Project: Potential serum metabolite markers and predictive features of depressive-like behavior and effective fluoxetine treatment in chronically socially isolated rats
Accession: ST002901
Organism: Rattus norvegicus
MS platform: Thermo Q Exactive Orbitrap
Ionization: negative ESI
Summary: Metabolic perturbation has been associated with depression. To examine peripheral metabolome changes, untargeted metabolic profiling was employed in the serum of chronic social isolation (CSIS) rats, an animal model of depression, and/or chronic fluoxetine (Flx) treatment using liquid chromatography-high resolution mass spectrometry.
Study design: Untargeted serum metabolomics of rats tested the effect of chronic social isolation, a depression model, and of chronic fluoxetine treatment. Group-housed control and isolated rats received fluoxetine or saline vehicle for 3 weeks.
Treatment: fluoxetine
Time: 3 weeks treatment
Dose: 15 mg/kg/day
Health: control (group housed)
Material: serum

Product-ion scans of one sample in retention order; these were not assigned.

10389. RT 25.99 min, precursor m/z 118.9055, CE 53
strong (>30%): 51.1990 55.4715 55.8550 59.0916 61.4913 62.2150 71.4197 87.5694 95.7919 97.6999

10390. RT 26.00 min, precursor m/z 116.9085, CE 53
strong (>30%): 73.0296 91.9751 98.8922 99.9267

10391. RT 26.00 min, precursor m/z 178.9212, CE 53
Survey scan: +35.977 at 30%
strong (>30%): 54.0273 57.9756 67.0924 72.9478 130.0704

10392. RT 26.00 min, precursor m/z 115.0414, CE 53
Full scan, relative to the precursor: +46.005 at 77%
strong (>30%): 71.3224 77.9590 80.4900 81.1362 82.5735 91.9753 100.2205 109.4337

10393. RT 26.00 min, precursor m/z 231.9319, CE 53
strong (>30%): 63.4381 65.1925 69.8755 84.3522 84.7623 85.9814 97.4565 106.6668 107.9538 116.6427 165.3884 223.8188

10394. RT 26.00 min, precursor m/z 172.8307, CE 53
strong (>30%): 50.3321 53.8017 53.8632 64.5598 83.8783 103.6130 147.7533 154.9483

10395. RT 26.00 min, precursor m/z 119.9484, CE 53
strong (>30%): 61.9883
medium (5-30%): 50.4327 55.4076 55.4552 59.0627 67.6483 71.6955 80.6386 85.7499 94.5984 98.7261

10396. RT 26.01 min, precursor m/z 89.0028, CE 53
strong (>30%): 71.0139 87.0093
medium (5-30%): 72.9931

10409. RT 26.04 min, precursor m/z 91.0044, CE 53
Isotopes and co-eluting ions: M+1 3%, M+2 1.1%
strong (>30%): 55.9712 75.0293 83.0452

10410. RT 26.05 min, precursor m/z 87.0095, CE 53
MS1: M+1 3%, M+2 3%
strong (>30%): 87.0094

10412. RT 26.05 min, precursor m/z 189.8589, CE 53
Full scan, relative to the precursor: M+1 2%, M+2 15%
strong (>30%): 61.9882 143.8666 161.8771
medium (5-30%): 91.9764

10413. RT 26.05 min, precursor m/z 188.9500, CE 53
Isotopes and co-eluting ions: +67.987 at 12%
strong (>30%): 53.0480 53.0505 53.9930 94.0983 144.9605

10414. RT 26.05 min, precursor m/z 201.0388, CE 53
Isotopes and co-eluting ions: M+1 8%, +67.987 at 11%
strong (>30%): 89.0252
medium (5-30%): 63.9568 65.4048 66.4764 72.5909 79.3377 125.2014

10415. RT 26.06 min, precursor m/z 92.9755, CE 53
strong (>30%): 50.3021 65.0360 65.0394 77.7571

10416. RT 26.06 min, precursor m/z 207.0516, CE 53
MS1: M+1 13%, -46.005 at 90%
strong (>30%): 52.9999 56.1017 74.6900 82.2195 91.6469 94.4686 101.1093 186.8749

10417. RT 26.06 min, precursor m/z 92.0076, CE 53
strong (>30%): 50.5624 55.2844 71.6344 80.1276

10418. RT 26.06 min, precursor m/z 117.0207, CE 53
strong (>30%): 71.0502 78.0048 99.9266

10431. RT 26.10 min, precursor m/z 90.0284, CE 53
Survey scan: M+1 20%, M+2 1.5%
strong (>30%): 90.0284
medium (5-30%): 50.2414 63.4653 85.2835

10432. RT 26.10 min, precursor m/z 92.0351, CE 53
strong (>30%): 92.0352
medium (5-30%): 64.9012 76.9330 87.4235

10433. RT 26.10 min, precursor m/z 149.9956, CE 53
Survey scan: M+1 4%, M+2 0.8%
strong (>30%): 91.9750 124.8377 133.1239 142.0064 149.9959

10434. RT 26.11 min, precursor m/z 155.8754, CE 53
strong (>30%): 57.9755
medium (5-30%): 59.9823 63.1090 67.5470 94.2949 155.8754

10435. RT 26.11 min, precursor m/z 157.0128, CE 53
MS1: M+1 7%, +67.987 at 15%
strong (>30%): 89.0250
medium (5-30%): 52.0027 53.1794 54.5058 57.4627 90.8224 106.3663 111.4698 135.7267 153.5065

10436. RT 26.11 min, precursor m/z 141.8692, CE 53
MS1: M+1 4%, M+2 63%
strong (>30%): 53.6672 56.9269 65.3497 79.8157 79.9591 87.8113

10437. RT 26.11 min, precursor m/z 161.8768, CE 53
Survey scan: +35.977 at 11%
strong (>30%): 138.7514 141.3355

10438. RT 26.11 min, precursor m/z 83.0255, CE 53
strong (>30%): 57.3063 57.5960 61.4969 70.0416 83.0257

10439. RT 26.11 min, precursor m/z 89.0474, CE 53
strong (>30%): 71.0140 87.0092

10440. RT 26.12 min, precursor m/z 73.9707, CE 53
strong (>30%): 56.6594 69.8543 71.6745

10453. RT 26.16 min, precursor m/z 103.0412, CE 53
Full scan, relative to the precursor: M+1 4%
strong (>30%): 57.0344 59.0137 68.0048 73.0295 94.1031 103.0410

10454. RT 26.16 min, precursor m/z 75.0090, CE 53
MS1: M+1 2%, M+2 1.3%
strong (>30%): 75.0089
medium (5-30%): 60.2405 67.5676

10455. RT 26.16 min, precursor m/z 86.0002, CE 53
strong (>30%): 73.9247 73.9286 86.0003
medium (5-30%): 58.9110

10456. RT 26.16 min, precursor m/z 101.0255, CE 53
strong (>30%): 57.4086 58.5725 65.3133 72.1516 80.2285 81.7743

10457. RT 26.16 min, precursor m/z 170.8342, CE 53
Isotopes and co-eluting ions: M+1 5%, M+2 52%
strong (>30%): 61.4855 135.2617 167.3077 170.8340

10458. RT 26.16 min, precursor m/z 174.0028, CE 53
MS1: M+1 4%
strong (>30%): 61.9883
medium (5-30%): 72.8167 79.5225 81.3865

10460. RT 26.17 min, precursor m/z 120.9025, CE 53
strong (>30%): 51.7099 56.7128 60.3494 68.0405 71.0010 93.3994 102.4867

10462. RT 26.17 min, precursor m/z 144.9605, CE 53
strong (>30%): 55.3459 65.1741 91.0256 98.2386 101.0618

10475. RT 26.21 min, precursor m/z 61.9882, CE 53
strong (>30%): 61.9883

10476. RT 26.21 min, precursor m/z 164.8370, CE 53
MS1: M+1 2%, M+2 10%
strong (>30%): 164.8374
medium (5-30%): 53.9215 64.6563 77.3999 86.5559 92.4618 120.9181

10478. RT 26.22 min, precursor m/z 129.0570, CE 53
strong (>30%): 55.2675 59.8542 68.2207 72.8734 73.4795 77.2740 80.1772 84.9435 86.8714 96.4955 100.8666

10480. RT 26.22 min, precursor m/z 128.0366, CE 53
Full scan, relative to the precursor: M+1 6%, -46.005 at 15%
strong (>30%): 96.9903 126.2443

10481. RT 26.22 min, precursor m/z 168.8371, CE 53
strong (>30%): 51.2575 54.3552 55.9912 59.8379 83.7515 91.6175 129.7849 168.8367

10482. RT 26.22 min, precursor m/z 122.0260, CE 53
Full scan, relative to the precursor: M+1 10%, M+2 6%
strong (>30%): 50.3242 55.6473 61.6018 61.9883 91.5040 94.0310 112.1789

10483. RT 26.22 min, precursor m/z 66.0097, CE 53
strong (>30%): 66.0098
medium (5-30%): 50.0178

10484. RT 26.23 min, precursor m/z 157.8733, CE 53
strong (>30%): 57.9755 91.9744 138.5396 146.6561
medium (5-30%): 56.7348 58.2112 58.6212

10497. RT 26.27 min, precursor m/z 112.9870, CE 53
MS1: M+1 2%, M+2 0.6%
strong (>30%): 68.9958
medium (5-30%): 52.7643 63.3575 64.3140 88.4315

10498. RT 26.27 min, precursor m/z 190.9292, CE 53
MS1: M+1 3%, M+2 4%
strong (>30%): 87.9259 102.9501
medium (5-30%): 50.2149 51.7551 54.4955 60.7295 77.7317 77.8169 80.1692 152.9422

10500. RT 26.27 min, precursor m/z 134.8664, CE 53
strong (>30%): 134.8666
medium (5-30%): 61.4305 89.0248 95.5265

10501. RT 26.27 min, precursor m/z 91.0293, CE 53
strong (>30%): 53.3098 53.8777 88.7791 91.0295

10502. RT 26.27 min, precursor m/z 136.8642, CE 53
strong (>30%): 93.0353 136.8641
medium (5-30%): 68.1770 78.3563 78.8889

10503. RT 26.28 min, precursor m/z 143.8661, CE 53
strong (>30%): 54.7462 60.2310 64.3461 96.0716 102.2717 112.4284

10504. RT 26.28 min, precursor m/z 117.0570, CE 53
strong (>30%): 73.0298 91.9748 99.9267 117.0568

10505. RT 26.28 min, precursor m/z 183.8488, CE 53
strong (>30%): 57.9756
medium (5-30%): 54.2745 58.7395 62.8379 64.5170 67.1674 74.2059 95.2688 111.6539

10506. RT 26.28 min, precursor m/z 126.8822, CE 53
strong (>30%): 53.4126 59.3735 80.1550 82.9465 84.9865

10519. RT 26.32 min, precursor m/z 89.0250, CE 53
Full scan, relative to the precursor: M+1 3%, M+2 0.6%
strong (>30%): 89.0251
weak (<5%): 71.0140 87.0094

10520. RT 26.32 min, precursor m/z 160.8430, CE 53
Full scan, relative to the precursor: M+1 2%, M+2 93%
strong (>30%): 160.8433
weak (<5%): 55.4033 57.8450 72.5113 88.3053 109.6727

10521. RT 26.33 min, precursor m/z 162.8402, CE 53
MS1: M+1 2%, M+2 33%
strong (>30%): 162.8404
weak (<5%): 67.0908 70.2615 75.0794 91.4924

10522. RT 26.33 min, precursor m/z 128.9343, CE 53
strong (>30%): 52.2838 60.4950 66.4017 84.9437 106.0676

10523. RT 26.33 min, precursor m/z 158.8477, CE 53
strong (>30%): 54.1842 58.3411 79.2256 101.3939 104.0030 158.8483

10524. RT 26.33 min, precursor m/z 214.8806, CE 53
strong (>30%): 55.0797 60.9807 61.9883 67.0722 108.8562 122.8954 186.8994 199.1538
medium (5-30%): 53.9076

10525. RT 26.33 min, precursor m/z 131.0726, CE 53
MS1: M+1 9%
strong (>30%): 52.9345 108.1851 115.6780 121.4821

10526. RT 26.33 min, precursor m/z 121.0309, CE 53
strong (>30%): 121.0312
medium (5-30%): 75.8595

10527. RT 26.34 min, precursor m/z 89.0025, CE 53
strong (>30%): 71.0139 87.0094

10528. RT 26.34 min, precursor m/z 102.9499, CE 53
strong (>30%): 57.0345 59.0137 73.0296 88.9082
medium (5-30%): 69.0360

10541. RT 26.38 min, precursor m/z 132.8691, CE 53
strong (>30%): 132.8695
medium (5-30%): 53.6358 65.2599 112.3520 119.6306 127.3133
